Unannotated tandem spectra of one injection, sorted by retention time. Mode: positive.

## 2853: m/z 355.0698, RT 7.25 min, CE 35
dominant (33-100%):
73.0466, 91.0572
intermediate (8-33%):
74.0462, 74.0499, 92.0567, 92.0605, 285.0096, 286.0099
minor (0-8%):
93.0540, 287.0071

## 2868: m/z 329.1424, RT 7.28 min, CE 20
dominant (33-100%):
294.1245, 312.1350
intermediate (8-33%):
98.9840, 167.0893, 168.0926, 180.0927, 266.1293
minor (0-8%):
121.0838, 174.9925, 179.0893

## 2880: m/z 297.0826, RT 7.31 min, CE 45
dominant (33-100%):
73.0467, 91.0572, 266.9990, 283.0303
intermediate (8-33%):
265.0190, 268.9966, 281.0516, 285.0276
minor (0-8%):
225.0433, 227.0402

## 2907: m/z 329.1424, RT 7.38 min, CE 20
dominant (33-100%):
294.1247, 312.1350
intermediate (8-33%):
98.9839, 167.0893, 168.0927, 179.0893, 180.0929, 266.1294
minor (0-8%):
121.0839, 284.1406

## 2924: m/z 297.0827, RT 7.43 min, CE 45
dominant (33-100%):
73.0466, 91.0572, 266.9988, 283.0302
intermediate (8-33%):
75.0434, 265.0198, 268.9963, 281.0505, 285.0290
minor (0-8%):
225.0428

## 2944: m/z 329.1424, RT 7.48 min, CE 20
dominant (33-100%):
168.0926, 294.1244, 312.1350
intermediate (8-33%):
98.9839, 121.0838, 122.0873, 167.0894, 180.0928, 266.1296
minor (0-8%):
174.9918

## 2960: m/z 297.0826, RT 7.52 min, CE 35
dominant (33-100%):
73.0465, 91.0571, 281.0507, 283.0300
intermediate (8-33%):
225.0426, 265.0195, 266.9988
minor (0-8%):
93.0363, 229.0010, 284.0296

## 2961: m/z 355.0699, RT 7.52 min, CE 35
dominant (33-100%):
73.0466, 91.0571
intermediate (8-33%):
74.0462, 92.0567, 92.0605, 285.0094, 286.0097
minor (0-8%):
74.0500, 93.0540, 287.0073

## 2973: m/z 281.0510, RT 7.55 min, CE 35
dominant (33-100%):
149.5980, 149.6080, 149.6180, 149.6279
intermediate (8-33%):
83.7950, 114.7889, 122.4821, 149.5889, 149.6366, 233.5538

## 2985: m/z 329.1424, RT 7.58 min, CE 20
dominant (33-100%):
98.9839, 312.1349
intermediate (8-33%):
121.0838, 167.0892, 168.0927, 266.1294, 294.1248
minor (0-8%):
179.0896, 180.0925, 313.1371

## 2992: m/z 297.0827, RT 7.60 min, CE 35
dominant (33-100%):
73.0466, 91.0572, 281.0509, 283.0301
intermediate (8-33%):
225.0427, 265.0196, 266.9991
minor (0-8%):
113.0485, 207.1459, 284.0303

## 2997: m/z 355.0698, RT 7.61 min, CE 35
dominant (33-100%):
73.0466, 91.0572
intermediate (8-33%):
74.0462, 92.0567, 92.0605, 285.0094, 286.0099
minor (0-8%):
74.0500, 75.0435, 287.0068

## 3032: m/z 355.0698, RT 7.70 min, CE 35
dominant (33-100%):
73.0466, 91.0572
intermediate (8-33%):
74.0461, 74.0499, 92.0567, 92.0604, 285.0096, 286.0097
minor (0-8%):
93.0541, 287.0071

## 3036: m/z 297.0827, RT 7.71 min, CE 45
dominant (33-100%):
73.0466, 91.0571, 266.9988, 283.0301
intermediate (8-33%):
93.0543, 265.0192, 268.9967, 281.0505, 285.0281
minor (0-8%):
75.0434

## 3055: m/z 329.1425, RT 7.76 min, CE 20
dominant (33-100%):
98.9840, 168.0924, 294.1249, 312.1350
intermediate (8-33%):
121.0841, 167.0893, 174.9921, 180.0926, 259.0713, 266.1293

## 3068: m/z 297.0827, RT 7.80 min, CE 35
dominant (33-100%):
73.0466, 91.0572, 281.0511, 283.0303
intermediate (8-33%):
225.0426, 265.0189, 266.9988
minor (0-8%):
84.0284, 254.2517, 271.8520

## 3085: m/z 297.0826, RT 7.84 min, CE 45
dominant (33-100%):
73.0466, 91.0572, 266.9988, 283.0303
intermediate (8-33%):
225.0429, 265.0200, 268.9964, 281.0504
minor (0-8%):
93.0540, 285.0281

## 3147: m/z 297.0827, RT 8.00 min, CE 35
dominant (33-100%):
73.0466, 91.0571, 281.0508, 283.0301
intermediate (8-33%):
225.0427, 265.0198, 266.9991
minor (0-8%):
60.0317, 75.0259, 84.9935

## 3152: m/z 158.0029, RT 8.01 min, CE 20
dominant (33-100%):
106.9917, 111.9681, 125.0023
intermediate (8-33%):
55.9342, 78.9968, 95.9732, 97.0074, 114.9712, 139.9820
minor (0-8%):
96.9608

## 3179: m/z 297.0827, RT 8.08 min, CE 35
dominant (33-100%):
73.0466, 91.0571, 281.0510, 283.0303
intermediate (8-33%):
225.0426, 265.0191, 266.9983, 284.0317
minor (0-8%):
55.0541, 149.1488

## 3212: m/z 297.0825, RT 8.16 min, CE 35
dominant (33-100%):
73.0466, 91.0571, 281.0510, 283.0302
intermediate (8-33%):
125.1391, 225.0425, 265.0197, 266.9989, 284.0290
minor (0-8%):
233.2647

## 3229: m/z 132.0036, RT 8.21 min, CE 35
dominant (33-100%):
72.9369, 90.9475
minor (0-8%):
42.0337, 58.0650, 86.0598, 86.0963, 88.0040, 113.9634, 115.9639

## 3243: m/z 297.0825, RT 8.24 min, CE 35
dominant (33-100%):
73.0466, 91.0572, 265.0197, 281.0507, 283.0301
intermediate (8-33%):
77.8981, 129.9621, 175.8048, 225.0425, 266.9986

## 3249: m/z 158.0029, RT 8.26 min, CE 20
dominant (33-100%):
106.9917, 111.9680, 125.0022
intermediate (8-33%):
55.9342, 78.9968, 97.0073, 114.9712
minor (0-8%):
95.0853, 96.9607, 139.9818

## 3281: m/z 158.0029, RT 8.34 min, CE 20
dominant (33-100%):
106.9916, 125.0022
intermediate (8-33%):
55.9342, 78.9968, 97.0074, 111.9680, 114.9712
minor (0-8%):
95.9731, 96.9607, 139.9819

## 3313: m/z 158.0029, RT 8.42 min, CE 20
dominant (33-100%):
106.9916, 125.0022
intermediate (8-33%):
55.9342, 78.9968, 97.0073, 111.9680, 114.9711
minor (0-8%):
96.9607, 135.9451, 139.9819

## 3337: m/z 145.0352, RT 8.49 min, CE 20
dominant (33-100%):
122.0189
intermediate (8-33%):
103.9553, 104.0084, 121.9659
minor (0-8%):
62.9288, 75.0258, 85.0281, 93.0365, 99.0438, 116.9658

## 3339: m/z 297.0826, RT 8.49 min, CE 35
dominant (33-100%):
73.0466, 91.0571, 281.0512, 283.0302
intermediate (8-33%):
50.9778, 65.0551, 215.8913, 216.1418, 225.0427, 265.0206

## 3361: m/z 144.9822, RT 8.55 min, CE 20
dominant (33-100%):
122.0190
intermediate (8-33%):
103.9554, 104.0085, 121.9659
minor (0-8%):
62.9289, 75.0259, 85.0282, 93.0364, 99.0439, 116.9660

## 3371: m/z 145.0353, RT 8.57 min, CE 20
dominant (33-100%):
122.0190
intermediate (8-33%):
103.9554, 104.0084, 121.9659
minor (0-8%):
62.9288, 75.0259, 85.0283, 93.0364, 99.0438, 116.9659

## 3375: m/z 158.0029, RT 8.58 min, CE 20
dominant (33-100%):
106.9917, 125.0023
intermediate (8-33%):
78.9968, 96.9607, 97.0074, 111.9681, 114.9713
minor (0-8%):
55.9342, 102.0911, 139.9821

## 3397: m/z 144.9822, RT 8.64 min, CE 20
dominant (33-100%):
122.0190
intermediate (8-33%):
103.9553, 104.0084, 121.9659
minor (0-8%):
43.0177, 62.9288, 75.0259, 85.0282, 99.0439, 116.9660

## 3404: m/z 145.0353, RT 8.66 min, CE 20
dominant (33-100%):
121.9659, 122.0190
intermediate (8-33%):
103.9553, 104.0084
minor (0-8%):
62.9289, 75.0258, 93.0364, 99.0437, 116.9660, 131.9615

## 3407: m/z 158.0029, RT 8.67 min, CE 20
dominant (33-100%):
106.9917, 125.0023
intermediate (8-33%):
55.9342, 78.9968, 97.0074, 111.9681, 114.9713
minor (0-8%):
95.0852, 96.9606, 102.0913

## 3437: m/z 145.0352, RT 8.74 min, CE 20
dominant (33-100%):
121.9659, 122.0190
intermediate (8-33%):
103.9554, 104.0084
minor (0-8%):
43.0177, 62.9289, 75.0258, 93.0364, 99.0438, 116.9660

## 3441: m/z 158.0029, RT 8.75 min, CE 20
dominant (33-100%):
106.9917, 125.0023
intermediate (8-33%):
78.9968, 97.0074, 111.9681, 114.9713
minor (0-8%):
55.9343, 95.0853, 96.9607, 139.9819

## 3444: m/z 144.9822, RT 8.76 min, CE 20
dominant (33-100%):
121.9660, 122.0190
intermediate (8-33%):
103.9554, 104.0085
minor (0-8%):
62.9289, 75.0259, 93.0364, 99.0439, 116.9660, 131.9615

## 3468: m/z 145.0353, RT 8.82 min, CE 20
dominant (33-100%):
121.9659, 122.0190
intermediate (8-33%):
103.9553, 104.0084
minor (0-8%):
62.9289, 75.0259, 93.0364, 99.0438, 116.9659, 131.9615

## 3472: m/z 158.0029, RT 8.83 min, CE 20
dominant (33-100%):
106.9917, 125.0022
intermediate (8-33%):
78.9968, 97.0073, 111.9681
minor (0-8%):
55.9342, 96.9608, 102.0912, 114.9713, 135.9452

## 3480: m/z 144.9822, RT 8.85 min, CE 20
dominant (33-100%):
121.9659, 122.0190
intermediate (8-33%):
103.9554, 104.0085
minor (0-8%):
62.9289, 75.0258, 85.0281, 93.0364, 99.0439, 131.9614

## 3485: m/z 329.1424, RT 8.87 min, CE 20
dominant (33-100%):
98.9840, 179.0895
intermediate (8-33%):
133.0839, 174.9921
minor (0-8%):
176.9890, 180.0932, 329.1427

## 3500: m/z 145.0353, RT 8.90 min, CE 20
dominant (33-100%):
121.9659, 122.0190
intermediate (8-33%):
62.9288, 103.9553, 104.0084
minor (0-8%):
75.0259, 93.0363, 99.0438, 116.9659

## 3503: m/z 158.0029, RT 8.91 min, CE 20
dominant (33-100%):
106.9917, 125.0022
intermediate (8-33%):
55.9342, 78.9968, 97.0073, 114.9711
minor (0-8%):
95.0853, 96.9609, 111.9680, 139.9820

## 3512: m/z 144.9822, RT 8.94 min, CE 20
dominant (33-100%):
121.9659, 122.0190
intermediate (8-33%):
62.9289, 103.9553, 104.0085
minor (0-8%):
75.0259, 93.0364, 99.0438, 131.9614

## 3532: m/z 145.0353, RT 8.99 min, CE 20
dominant (33-100%):
121.9660, 122.0190
intermediate (8-33%):
62.9289, 103.9554, 104.0085
minor (0-8%):
75.0259, 93.0365, 99.0439, 131.9615

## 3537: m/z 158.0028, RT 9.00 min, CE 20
dominant (33-100%):
106.9917, 125.0023
intermediate (8-33%):
55.9342, 78.9968, 97.0073, 114.9712
minor (0-8%):
96.9607, 102.0910, 111.9679, 135.9448

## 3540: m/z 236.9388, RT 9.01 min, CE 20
dominant (33-100%):
169.9326, 213.9223
intermediate (8-33%):
55.9343, 74.0922, 80.0216, 81.9719, 155.8179, 232.9112

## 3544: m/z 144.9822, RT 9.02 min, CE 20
dominant (33-100%):
121.9659, 122.0190
intermediate (8-33%):
62.9289, 103.9554, 104.0084
minor (0-8%):
75.0259, 93.0364, 99.0438, 131.9616

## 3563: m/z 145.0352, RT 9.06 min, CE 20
dominant (33-100%):
121.9660, 122.0191
intermediate (8-33%):
62.9289, 103.9554, 104.0085
minor (0-8%):
75.0259, 93.0364, 99.0439, 131.9616

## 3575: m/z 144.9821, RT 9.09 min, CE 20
dominant (33-100%):
103.9554, 121.9659, 122.0190
intermediate (8-33%):
62.9289, 104.0085
minor (0-8%):
75.0259, 93.0364, 99.0439, 131.9615, 144.9818

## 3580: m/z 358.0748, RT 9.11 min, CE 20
dominant (33-100%):
224.0072, 248.0620, 250.0775, 295.0709, 313.0813
intermediate (8-33%):
232.0672, 282.0673, 296.0786, 341.0711, 358.0744

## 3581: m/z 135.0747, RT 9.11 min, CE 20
dominant (33-100%):
59.0675, 88.0657, 117.0640
intermediate (8-33%):
62.0590, 106.0763
minor (0-8%):
45.0244, 135.0745

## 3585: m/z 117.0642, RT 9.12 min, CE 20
dominant (33-100%):
59.0675, 88.0657
minor (0-8%):
58.0277, 72.0442, 72.0708, 98.9840, 117.0640

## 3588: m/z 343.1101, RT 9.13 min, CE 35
dominant (33-100%):
191.0321, 209.0426
intermediate (8-33%):
173.0216, 227.0533
minor (0-8%):
146.0390, 164.0494, 209.9827

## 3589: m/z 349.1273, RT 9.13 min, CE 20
dominant (33-100%):
197.0490
intermediate (8-33%):
215.0600, 329.1210
minor (0-8%):
259.0933, 284.1280, 286.0761, 293.1002, 304.0868, 311.1105, 331.1170

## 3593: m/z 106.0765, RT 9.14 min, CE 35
dominant (33-100%):
59.0675
intermediate (8-33%):
62.0590
minor (0-8%):
42.0329, 44.0485, 45.0244, 88.0657

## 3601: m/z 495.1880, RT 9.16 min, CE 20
dominant (33-100%):
343.1099
minor (0-8%):
361.1201

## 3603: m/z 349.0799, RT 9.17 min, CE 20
dominant (33-100%):
197.0490
intermediate (8-33%):
215.0599, 329.1208
minor (0-8%):
284.1277, 286.0759, 293.1001, 304.0865, 311.1103

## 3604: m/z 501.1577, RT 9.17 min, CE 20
dominant (33-100%):
349.0796, 367.0899
intermediate (8-33%):
286.0757, 304.0867
minor (0-8%):
259.0927, 322.0971, 329.1212, 331.0683, 349.1147, 368.0892

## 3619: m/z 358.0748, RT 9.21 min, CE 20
dominant (33-100%):
224.0074, 248.0620, 250.0778, 295.0711, 313.0816
intermediate (8-33%):
232.0667, 282.0679, 296.0775, 341.0717, 358.0740

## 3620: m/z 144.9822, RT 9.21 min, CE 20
dominant (33-100%):
103.9554, 121.9660, 122.0190
intermediate (8-33%):
62.9289, 104.0085
minor (0-8%):
75.0259, 93.0365, 99.0439, 131.9615, 144.9820

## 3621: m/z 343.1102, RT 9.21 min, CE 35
dominant (33-100%):
191.0321, 209.0426, 209.9824
intermediate (8-33%):
132.0052, 161.0035, 173.0216, 227.0533, 227.9935, 256.9900
minor (0-8%):
128.8729

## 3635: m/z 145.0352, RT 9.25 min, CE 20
dominant (33-100%):
103.9554, 121.9659, 122.0190
intermediate (8-33%):
62.9289, 104.0085
minor (0-8%):
75.0259, 93.0364, 99.0438, 131.9615

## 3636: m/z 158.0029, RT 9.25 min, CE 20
dominant (33-100%):
106.9917, 125.0023
intermediate (8-33%):
56.9646, 59.0675, 78.9968, 97.0075, 111.0389
minor (0-8%):
42.0337, 55.9343, 114.9712

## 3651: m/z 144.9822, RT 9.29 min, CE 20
dominant (33-100%):
103.9554, 121.9660, 122.0190
intermediate (8-33%):
62.9289, 104.0085
minor (0-8%):
75.0259, 93.0364, 99.0438, 131.9615

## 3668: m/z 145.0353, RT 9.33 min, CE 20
dominant (33-100%):
103.9553, 121.9659, 122.0190
intermediate (8-33%):
62.9289, 104.0084
minor (0-8%):
75.0259, 93.0364, 99.0439, 131.9615

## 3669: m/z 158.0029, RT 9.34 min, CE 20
dominant (33-100%):
106.9917, 125.0022
intermediate (8-33%):
78.9968, 97.0074
minor (0-8%):
55.9342, 56.9646, 96.9607, 111.0389, 111.9681, 114.9713

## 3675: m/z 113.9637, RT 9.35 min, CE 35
dominant (33-100%):
71.0289
intermediate (8-33%):
42.0337, 72.9369, 73.0466, 80.0342, 91.0572
minor (0-8%):
58.9976, 62.0236, 82.0136, 90.9475

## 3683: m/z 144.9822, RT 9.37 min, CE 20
dominant (33-100%):
103.9553, 121.9659, 122.0190
intermediate (8-33%):
62.9289, 104.0084
minor (0-8%):
75.0259, 93.0364, 99.0438, 131.9615, 144.9818

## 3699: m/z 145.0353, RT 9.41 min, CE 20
dominant (33-100%):
103.9554, 121.9659, 122.0190
intermediate (8-33%):
62.9289, 104.0085
minor (0-8%):
75.0259, 93.0364, 99.0438, 131.9615

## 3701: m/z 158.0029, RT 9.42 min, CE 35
dominant (33-100%):
78.9968, 97.0074
intermediate (8-33%):
55.9342, 56.9647, 60.9863, 106.9917, 125.0023
minor (0-8%):
59.0674, 72.9370, 116.9661

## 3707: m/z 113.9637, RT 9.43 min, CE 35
dominant (33-100%):
71.0289
intermediate (8-33%):
42.0337, 62.0236, 72.9369, 73.0466, 80.0342, 91.0572
minor (0-8%):
61.0102, 82.0136, 90.9475

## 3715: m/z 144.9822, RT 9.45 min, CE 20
dominant (33-100%):
103.9554, 121.9659, 122.0190
intermediate (8-33%):
62.9289, 104.0085
minor (0-8%):
75.0259, 93.0364, 99.0438, 131.9615, 144.9819

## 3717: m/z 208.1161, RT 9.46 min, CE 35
dominant (33-100%):
84.9595, 121.0839
intermediate (8-33%):
104.0574, 108.0522, 132.0522
minor (0-8%):
42.0337, 79.0540, 102.9700, 162.1104

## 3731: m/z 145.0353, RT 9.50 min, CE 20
dominant (33-100%):
103.9554, 121.9659, 122.0190
intermediate (8-33%):
62.9289, 104.0084
minor (0-8%):
75.0259, 93.0364, 99.0439, 131.9615

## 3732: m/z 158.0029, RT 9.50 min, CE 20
dominant (33-100%):
106.9917, 125.0022
intermediate (8-33%):
55.9342, 78.9968, 97.0074, 114.9712
minor (0-8%):
95.0853, 96.9606, 139.9815, 153.9476

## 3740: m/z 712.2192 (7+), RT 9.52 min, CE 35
dominant (33-100%):
106.0496, 658.7445, 658.9452, 659.1456, 777.8941, 778.1445, 778.3870, 830.4280, 830.9055, 831.4048

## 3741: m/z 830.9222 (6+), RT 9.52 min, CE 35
dominant (33-100%):
129.1017, 749.3815, 773.3876, 777.6423, 777.8922, 778.1430, 778.3882, 935.9696, 936.4713, 1005.4436

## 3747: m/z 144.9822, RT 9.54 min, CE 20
dominant (33-100%):
103.9554, 121.9659, 122.0190
intermediate (8-33%):
62.9289, 104.0084
minor (0-8%):
75.0258, 93.0364, 99.0438, 131.9615, 144.9819

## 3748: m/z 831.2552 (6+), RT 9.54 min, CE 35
dominant (33-100%):
129.1018, 773.3931, 773.6407, 777.6437, 777.8943, 778.1446, 778.3924, 828.0877, 935.9722, 936.4726

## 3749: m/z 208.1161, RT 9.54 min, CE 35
dominant (33-100%):
84.9595, 121.0839
intermediate (8-33%):
102.9700, 104.0573
minor (0-8%):
42.0337, 79.0541, 108.0522, 132.0522, 162.1104

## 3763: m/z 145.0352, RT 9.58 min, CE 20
dominant (33-100%):
103.9554, 121.9660, 122.0190
intermediate (8-33%):
62.9289, 104.0085
minor (0-8%):
75.0258, 93.0364, 99.0439, 131.9616

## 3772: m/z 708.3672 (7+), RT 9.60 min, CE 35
dominant (33-100%):
774.2176, 774.4194, 788.0243, 788.2267, 788.4253, 788.6266, 811.0425, 887.9623, 888.4638, 902.3563

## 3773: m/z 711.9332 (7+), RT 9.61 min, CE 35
dominant (33-100%):
106.0496, 149.6156, 658.9460, 659.1468, 659.3471, 777.8936, 778.1448, 778.3869, 830.9106, 831.4052

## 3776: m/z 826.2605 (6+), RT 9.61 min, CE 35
dominant (33-100%):
129.1020, 826.2609, 887.9625, 888.4634, 888.9649, 902.3569, 967.2685, 967.5186, 985.0292, 985.2795

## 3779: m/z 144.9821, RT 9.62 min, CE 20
dominant (33-100%):
103.9554, 121.9659, 122.0190
intermediate (8-33%):
62.9289, 104.0084
minor (0-8%):
75.0259, 93.0365, 99.0438, 131.9615, 144.9819

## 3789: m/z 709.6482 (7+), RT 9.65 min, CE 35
dominant (33-100%):
106.0499, 129.1023, 655.5485, 655.7492, 655.9496, 656.1498, 773.8986, 774.1495, 830.9064, 831.4092

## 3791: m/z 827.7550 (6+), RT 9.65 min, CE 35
dominant (33-100%):
129.1021, 773.6466, 773.8969, 774.1475, 825.2549, 830.9048, 831.4073, 935.9730, 936.4766, 993.5073

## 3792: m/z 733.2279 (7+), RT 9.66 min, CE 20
dominant (33-100%):
733.2281
intermediate (8-33%):
730.3705, 730.5143, 730.6566, 730.7997
minor (0-8%):
730.2275, 730.9426, 731.0856, 837.7573, 837.9245

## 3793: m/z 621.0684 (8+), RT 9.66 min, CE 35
dominant (33-100%):
106.0496, 655.5469, 655.7473, 655.9479, 656.1486, 778.3837
intermediate (8-33%):
635.1238, 635.3251, 635.5255, 638.7300

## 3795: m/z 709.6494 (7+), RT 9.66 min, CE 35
dominant (33-100%):
106.0495, 129.1019, 655.5464, 655.7466, 655.9468, 773.6461, 830.9045, 831.4064
intermediate (8-33%):
773.8964, 826.4307

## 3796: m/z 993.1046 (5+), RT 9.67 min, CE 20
dominant (33-100%):
993.1133
intermediate (8-33%):
110.3886, 110.4107
minor (0-8%):
110.3665, 110.3936, 110.4329, 110.4551, 989.9104, 990.1074, 990.3118

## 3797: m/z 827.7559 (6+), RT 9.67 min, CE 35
dominant (33-100%):
129.1021, 773.6460, 773.8956, 826.1800, 830.9050, 831.4062, 935.9736, 936.4759, 993.5060
intermediate (8-33%):
774.1479

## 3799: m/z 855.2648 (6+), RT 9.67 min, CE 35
dominant (33-100%):
129.1020, 774.1469, 830.9048, 831.4080, 843.0910, 845.9267, 846.0920, 846.4298, 935.9724, 936.4752

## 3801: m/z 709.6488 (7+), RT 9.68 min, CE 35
dominant (33-100%):
106.0497, 129.1020, 655.7468, 655.9481, 656.1490, 656.3508, 774.1465, 830.9044, 831.4074
intermediate (8-33%):
635.5255

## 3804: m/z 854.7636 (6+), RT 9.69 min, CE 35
dominant (33-100%):
129.1020, 830.9049, 831.4066, 843.4245, 845.9270, 846.0924, 846.2587, 846.4293, 935.9742, 936.4755

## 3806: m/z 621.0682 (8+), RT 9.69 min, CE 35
dominant (33-100%):
106.0495, 655.5453, 655.7462, 655.9467, 778.3821
intermediate (8-33%):
635.1229, 635.3228, 769.3893, 773.8951, 826.4292

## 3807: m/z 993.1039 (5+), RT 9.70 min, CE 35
dominant (33-100%):
129.1019, 226.1187, 989.9041, 990.5125, 1148.5903, 1148.8403
intermediate (8-33%):
244.1293, 990.3044, 1101.9071, 1149.0924

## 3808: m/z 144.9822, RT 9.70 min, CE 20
dominant (33-100%):
103.9554, 121.9659, 122.0190
intermediate (8-33%):
62.9289, 104.0084
minor (0-8%):
75.0259, 93.0364, 99.0438, 131.9615, 144.9818

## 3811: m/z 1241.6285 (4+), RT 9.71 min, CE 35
dominant (33-100%):
129.1020, 1241.6284, 1530.7811, 1531.1150, 1531.4489
intermediate (8-33%):
226.1186, 1101.5707, 1101.9048, 1237.1266, 1237.3765

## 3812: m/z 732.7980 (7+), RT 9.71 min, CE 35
dominant (33-100%):
106.0497, 129.1020, 677.1508, 677.3503, 778.3839, 800.9016, 821.9050, 830.9044, 831.4067, 831.9078

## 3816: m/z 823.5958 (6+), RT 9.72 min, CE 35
dominant (33-100%):
129.1021, 823.5956, 886.3612, 887.9626, 888.4636, 916.8785, 967.2703, 967.5196, 985.0284, 985.2789

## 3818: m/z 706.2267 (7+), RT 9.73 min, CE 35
dominant (33-100%):
706.2256, 774.0176, 774.2181, 774.4183, 788.2249, 788.4255, 788.6259, 886.3611, 887.9625, 888.4635

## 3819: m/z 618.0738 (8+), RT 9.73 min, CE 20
dominant (33-100%):
618.0725
intermediate (8-33%):
689.7903, 689.9336, 690.0765, 690.2196, 706.8804, 707.0471
minor (0-8%):
657.1893, 675.8697, 689.6470

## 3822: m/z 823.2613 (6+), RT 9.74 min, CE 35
dominant (33-100%):
129.1021, 886.3615, 887.9629, 888.4642, 888.9652, 967.2709, 967.5198, 985.0287, 985.2798, 985.5297

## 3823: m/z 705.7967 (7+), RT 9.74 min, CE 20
dominant (33-100%):
705.7979
minor (0-8%):
149.6041, 149.6171, 697.9343, 699.3654, 703.2252, 703.3667, 703.6514, 703.7957, 703.9395

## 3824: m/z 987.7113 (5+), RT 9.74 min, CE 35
dominant (33-100%):
129.1020, 1145.6011, 1145.8503, 1146.1013, 1146.3516
intermediate (8-33%):
226.1188, 244.1292, 984.5142, 987.7162, 1146.6024

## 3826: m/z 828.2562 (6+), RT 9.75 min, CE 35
dominant (33-100%):
129.1020, 773.6465, 773.8967, 774.1469, 826.4303, 828.2562, 830.9042, 831.4065, 935.9730, 936.4746

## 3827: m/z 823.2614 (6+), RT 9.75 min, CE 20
dominant (33-100%):
823.2653
minor (0-8%):
816.0981, 820.7599, 820.9250, 821.0948

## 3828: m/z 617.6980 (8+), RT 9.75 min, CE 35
dominant (33-100%):
569.2559, 657.0214, 689.7895, 764.4000, 774.0168, 774.2170, 774.4178, 788.2241, 788.4238, 788.6251

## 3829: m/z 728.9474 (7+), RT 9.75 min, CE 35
dominant (33-100%):
129.1019, 788.4265, 795.8206, 804.2267, 809.8294, 810.0298, 886.3607, 887.3630, 887.9623, 888.4637

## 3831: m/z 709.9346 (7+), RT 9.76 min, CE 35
dominant (33-100%):
106.0497, 129.1021, 655.5463, 655.7474, 655.9484, 656.1488, 773.8964, 826.6820, 830.9047, 831.4077

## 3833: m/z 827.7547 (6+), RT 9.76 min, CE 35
dominant (33-100%):
129.1020, 773.6464, 773.8964, 774.1473, 826.1802, 830.9046, 831.4057, 907.4706, 935.9723, 936.4741

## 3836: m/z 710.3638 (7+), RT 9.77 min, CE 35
dominant (33-100%):
106.0496, 129.1020, 635.3242, 655.5467, 655.7468, 655.9479, 656.1483, 826.4310, 830.9053, 831.4067

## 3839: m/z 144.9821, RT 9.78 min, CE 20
dominant (33-100%):
103.9554, 121.9659, 122.0190
intermediate (8-33%):
62.9289, 104.0085
minor (0-8%):
75.0259, 81.0141, 93.0364, 131.9615, 144.9819

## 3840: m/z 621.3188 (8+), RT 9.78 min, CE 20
dominant (33-100%):
618.9421, 619.0676, 619.1923, 621.3186, 694.6420, 694.7849, 694.9281, 695.0714, 695.2147
intermediate (8-33%):
619.3179

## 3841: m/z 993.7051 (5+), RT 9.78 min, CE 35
dominant (33-100%):
129.1020, 226.1185, 993.7054, 1148.5875
intermediate (8-33%):
149.6107, 244.1291, 989.9012, 1031.5292, 1101.5708, 1148.8418

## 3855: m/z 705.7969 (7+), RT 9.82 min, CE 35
dominant (33-100%):
774.0181, 774.2183, 774.4191, 788.2248, 788.4260, 788.6262, 886.3609, 887.9622, 888.4640, 888.9656

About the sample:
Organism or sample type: Homo sapiens
Instrument: Thermo Orbitrap Fusion Lumos Tribrid
Study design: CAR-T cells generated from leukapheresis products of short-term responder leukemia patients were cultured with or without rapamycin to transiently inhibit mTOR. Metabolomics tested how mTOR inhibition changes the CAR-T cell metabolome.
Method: reversed-phase positive mode
Health: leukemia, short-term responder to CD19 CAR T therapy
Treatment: untreated control
Material: CAR-T cells
Title: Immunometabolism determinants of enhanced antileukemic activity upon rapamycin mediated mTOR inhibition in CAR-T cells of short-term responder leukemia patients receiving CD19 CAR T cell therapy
